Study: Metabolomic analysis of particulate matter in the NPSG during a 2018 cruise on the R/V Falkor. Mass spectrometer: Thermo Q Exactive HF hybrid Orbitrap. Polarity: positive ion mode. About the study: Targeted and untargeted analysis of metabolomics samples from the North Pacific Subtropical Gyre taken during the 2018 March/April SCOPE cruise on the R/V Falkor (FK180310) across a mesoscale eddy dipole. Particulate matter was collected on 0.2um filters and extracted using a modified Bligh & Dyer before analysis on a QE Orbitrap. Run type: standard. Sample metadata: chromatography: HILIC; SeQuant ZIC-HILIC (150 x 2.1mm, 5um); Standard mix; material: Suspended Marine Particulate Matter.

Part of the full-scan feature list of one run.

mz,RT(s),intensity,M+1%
96.045,574,8.8e4,-
84.045,575,8.3e4,-
238.033,575,6.2e4,-
217.963,576,5.3e4,-
161.033,576,4.9e4,-
238.924,576,4.7e4,-
236.926,577,9.6e4,-
234.929,577,8.0e4,-
126.055,577,6.8e4,-
98.069,577,4.8e4,-
128.118,577,4.0e4,-
179.143,577,3.6e4,-
220.118,578,2.4e5,-
186.028,578,2.1e5,-
134.081,578,1.7e5,-
234.974,578,6.6e4,-
279.059,578,6.2e4,-
296.882,578,5.2e4,-
216.963,579,1.5e5,-
144.004,579,1.5e5,-
218.960,579,1.4e5,-
119.988,579,1.0e5,-
317.134,579,1.0e5,-
202.992,579,5.9e4,-
220.958,579,5.2e4,-
199.133,579,4.8e4,-
96.081,579,3.8e4,-
117.991,580,2.1e5,-
259.987,580,1.4e5,-
236.971,580,5.7e4,-
169.134,580,3.8e4,-
257.989,581,1.6e5,-
145.001,581,1.5e5,-
226.180,581,6.9e4,-
286.976,581,6.5e4,-
232.940,581,5.2e4,-
167.154,581,4.0e4,-
247.058,582,2.5e5,-
199.997,582,1.6e5,-
214.974,582,1.5e5,-
242.051,582,1.4e5,-
242.020,582,1.2e5,-
242.987,582,1.1e5,-
256.987,582,1.1e5,-
216.972,582,9.3e4,-
217.007,582,8.7e4,-
244.984,582,6.9e4,-
175.981,582,6.9e4,-
258.985,582,6.7e4,-
284.295,582,5.4e4,-
274.953,582,5.2e4,-
256.263,582,4.7e4,-
157.970,583,8.6e4,-
95.049,583,7.7e4,-
159.968,583,6.4e4,-
98.985,583,6.4e4,-
336.326,583,5.9e4,-
332.207,583,4.6e4,-
123.117,583,1.2e5,-
255.123,583,8.0e4,-
73.077,583,6.5e4,-
283.154,583,6.3e4,-
104.051,583,6.3e4,-
182.067,583,5.9e4,-
239.164,583,4.7e4,-
152.082,583,4.7e4,-
149.082,583,4.5e4,-
144.065,584,2.3e5,-
164.092,584,8.1e4,-
229.107,584,6.4e4,-
241.155,584,6.2e4,-
258.134,584,6.1e4,-
137.060,584,5.2e4,-
150.027,584,4.6e4,-
98.060,585,2.5e5,-
244.118,585,5.4e4,-
225.148,585,4.8e4,-
72.045,585,4.6e4,-
113.096,585,3.7e4,-
199.180,586,5.6e4,-
294.154,586,4.5e4,-
105.104,587,1.5e5,-
247.129,587,1.1e5,-
95.049,587,7.3e4,-
225.207,587,6.7e4,-
202.108,587,5.8e4,-
127.112,587,5.7e4,-
301.165,587,5.4e4,-
277.199,587,5.0e4,-
195.077,587,4.9e4,-
360.202,587,4.6e4,-
185.081,588,1.2e5,-
437.997,588,8.2e4,-
501.913,588,7.7e4,-
160.097,588,7.4e4,-
218.102,588,6.0e4,-
111.067,588,6.0e4,-
202.180,588,5.8e4,-
320.170,588,5.7e4,-
302.196,588,5.2e4,-
199.133,588,5.2e4,-
157.028,588,4.7e4,-
172.116,588,4.4e4,-
175.108,589,1.4e5,-
105.114,589,7.9e4,-
172.097,589,6.3e4,-
143.070,589,5.8e4,-
130.098,589,5.7e4,-
168.102,589,5.4e4,-
233.980,589,5.1e4,-
60.082,590,8.1e4,-
84.056,590,4.8e4,-
101.028,590,4.5e4,-
346.222,590,4.2e4,-
313.143,591,6.4e4,-
112.084,591,5.7e4,-
324.202,592,8.1e4,-
179.037,592,6.5e4,-
95.546,592,5.4e4,-
145.986,592,1.4e5,-
308.170,592,9.7e4,-
101.108,592,9.6e4,-
235.913,592,9.0e4,-
170.089,592,7.4e4,-
376.233,592,7.0e4,-
246.134,592,5.1e4,-
85.065,592,5.1e4,-
90.526,592,4.3e4,-
314.001,593,1.9e5,-
396.970,593,1.2e5,-
267.159,593,7.3e4,-
105.954,593,7.1e4,-
173.081,593,6.7e4,-
306.155,593,6.1e4,-
119.090,593,5.9e4,-
169.134,593,5.8e4,-
274.274,593,5.1e4,-
244.118,593,4.4e4,-
185.026,594,1.0e5,-
188.092,594,8.6e4,-
135.117,594,6.9e4,-
203.092,594,6.8e4,-
292.139,594,6.6e4,-
244.154,594,5.8e4,-
96.081,594,4.8e4,-
143.055,595,7.5e4,-
228.069,595,4.9e4,-
153.074,596,6.0e4,-
341.196,596,5.0e4,-
183.061,596,5.0e4,-
102.055,597,2.6e5,-
115.087,597,1.5e5,-
122.968,597,7.3e4,-
812.135,597,7.3e4,-
105.045,597,4.8e4,-
417.056,598,1.2e5,-
238.988,598,8.0e4,-
348.202,598,7.2e4,-
276.181,598,7.2e4,-
147.984,598,6.4e4,-
236.113,598,6.2e4,-
163.112,598,5.9e4,-
144.052,598,4.8e4,-
239.164,598,4.6e4,-
180.062,599,9.7e4,-
226.180,599,5.9e4,-
223.987,599,5.9e4,-
231.123,599,4.9e4,-
158.081,600,2.6e5,-
83.050,600,5.5e4,-
209.154,600,5.3e4,-
192.087,601,1.9e5,-
197.995,601,7.9e4,-
423.562,601,6.3e4,-
228.123,601,5.5e4,-
366.212,601,4.5e4,-
124.038,601,2.5e5,-
416.555,601,2.4e5,-
180.073,601,2.2e5,-
144.102,601,6.3e4,-
257.102,601,6.2e4,-
64.016,601,5.5e4,-
258.134,601,5.4e4,-
382.057,601,4.5e4,-
142.002,602,2.5e5,-
227.018,602,2.4e5,-
246.110,602,2.0e5,-
191.103,602,1.0e5,-
95.049,602,9.2e4,-
301.164,602,7.3e4,-
350.217,602,6.6e4,-
227.276,602,6.5e4,-
285.170,602,5.8e4,-
183.138,602,5.6e4,-
172.097,602,5.3e4,-
364.196,602,5.1e4,-
122.689,602,5.1e4,-
278.160,603,1.6e5,-
832.102,603,1.2e5,44
165.127,603,4.8e4,-
